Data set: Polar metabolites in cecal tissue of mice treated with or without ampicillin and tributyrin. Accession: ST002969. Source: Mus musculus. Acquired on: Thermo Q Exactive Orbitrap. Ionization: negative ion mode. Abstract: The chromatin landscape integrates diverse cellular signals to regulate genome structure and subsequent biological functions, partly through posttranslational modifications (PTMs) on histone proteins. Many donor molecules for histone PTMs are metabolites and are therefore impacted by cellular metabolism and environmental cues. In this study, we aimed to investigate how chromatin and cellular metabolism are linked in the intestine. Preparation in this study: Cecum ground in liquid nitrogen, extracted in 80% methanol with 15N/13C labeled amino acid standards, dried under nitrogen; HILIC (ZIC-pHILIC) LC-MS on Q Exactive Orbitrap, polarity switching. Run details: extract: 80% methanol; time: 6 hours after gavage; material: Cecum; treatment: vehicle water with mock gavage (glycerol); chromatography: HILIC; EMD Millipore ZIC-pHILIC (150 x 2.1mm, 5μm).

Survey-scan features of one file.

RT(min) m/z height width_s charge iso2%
5.52 122.036 1.6e5 11 - -
5.52 69.009 1.5e5 19 - -
5.52 150.067 1.5e5 15 - -
5.52 93.010 9.7e4 17 - -
5.52 107.038 9.3e4 17 - -
5.52 398.007 9.0e4 21 - -
5.52 349.002 6.0e4 13 - -
5.52 150.031 5.5e4 13 - -
5.52 120.020 5.3e4 13 - -
5.52 158.072 5.3e4 7 - -
5.52 174.078 5.1e4 11 - -
5.52 225.089 5.0e4 7 - -
5.52 84.020 4.9e4 22 - -
5.52 160.052 4.4e4 17 - -
5.52 79.030 4.1e4 21 - -
5.52 160.063 4.1e4 13 - -
5.52 164.083 3.8e4 13 - -
5.52 135.056 3.8e4 17 - -
5.52 212.094 3.6e4 9 - -
5.52 216.089 3.4e4 17 - -
5.52 117.020 3.4e4 19 - -
5.52 191.094 3.0e4 11 - -
5.52 89.015 3.0e4 19 - -
5.52 135.020 2.9e4 13 - -
5.52 209.004 2.8e4 11 - -
5.52 156.057 2.7e4 13 - -
5.52 805.294 8.5e4 17 1 31
5.52 633.139 8.2e4 22 1 -
5.52 803.297 7.0e4 17 - -
5.52 791.022 3.4e4 15 - -
5.52 589.032 3.4e4 28 1 -
5.55 234.064 1.5e5 21 2 -
5.55 60.977 1.4e5 26 - -
5.55 217.018 1.3e5 22 - -
5.55 176.998 2.8e4 32 - -
5.55 167.058 2.8e4 36 - -
5.55 591.319 2.8e5 67 1 -
5.55 615.029 1.5e5 17 1 34
5.55 613.032 1.4e5 17 1 -
5.55 595.289 1.3e5 21 1 -
5.55 588.011 7.0e4 19 1 -
5.55 581.279 4.9e4 49 - -
5.55 571.021 4.5e4 17 1 31
5.55 447.003 4.4e4 19 - -
5.55 587.036 3.5e4 28 - -
5.55 585.305 2.8e4 19 - -
5.58 165.019 3.6e4 96 - -
5.58 236.093 3.2e4 15 - -
5.58 105.960 3.0e4 52 - -
5.59 584.017 2.0e5 17 1 98
5.59 567.027 1.3e5 17 1 97
5.59 522.284 1.0e5 28 1 -
5.59 572.292 9.3e4 21 1 -
5.59 469.136 6.2e4 21 1 -
5.59 467.280 4.4e4 17 1 -
5.59 495.152 3.2e4 26 1 -
5.59 804.301 2.9e4 17 - -
5.61 188.002 2.5e5 22 - -
5.61 247.072 8.4e4 22 - -
5.61 191.057 4.5e4 19 - -
5.61 290.136 2.8e4 15 - -
5.62 525.303 1.0e5 28 - -
5.64 171.012 5.1e4 21 - -
5.67 180.016 4.5e4 19 - -
5.67 271.191 4.1e4 11 - -
5.67 227.093 3.4e4 13 - -
5.67 61.054 2.9e4 52 - -
5.68 524.999 1.2e5 21 1 13
5.68 592.061 1.1e5 21 1 34
5.68 590.064 1.0e5 21 1 -
5.68 483.275 5.0e4 17 1 -
5.68 531.333 4.2e4 19 1 -
5.68 751.046 4.1e4 11 1 29
5.70 353.034 2.9e5 13 1 -
5.70 159.103 7.5e4 17 - -
5.70 360.239 5.9e4 21 - -
5.70 132.049 4.8e4 24 - -
5.70 287.056 4.0e4 26 - -
5.70 180.046 3.4e4 13 - -
5.70 125.900 3.2e4 22 - -
5.71 749.049 3.7e4 13 1 -
5.74 194.049 1.0e5 21 - -
5.74 97.066 9.3e4 21 - -
5.74 60.979 8.5e4 7 - -
5.74 282.138 6.5e4 32 - -
5.74 126.997 3.9e4 7 - -
5.74 204.030 3.3e4 11 - -
5.74 282.252 3.1e4 89 - -
5.74 132.075 2.7e4 17 - -
5.74 565.284 1.1e5 36 1 -
5.74 725.372 4.4e4 22 1 18
5.77 122.036 1.3e5 7 - -
5.77 200.129 8.1e4 15 - -
5.77 213.089 3.8e4 9 - -
5.77 138.056 3.1e4 22 - -
5.77 138.031 3.0e4 7 - -
5.77 472.315 5.8e4 26 - -
5.80 136.051 1.4e5 15 - -
5.80 172.063 6.3e4 9 - -
5.80 133.041 4.2e4 6 - -
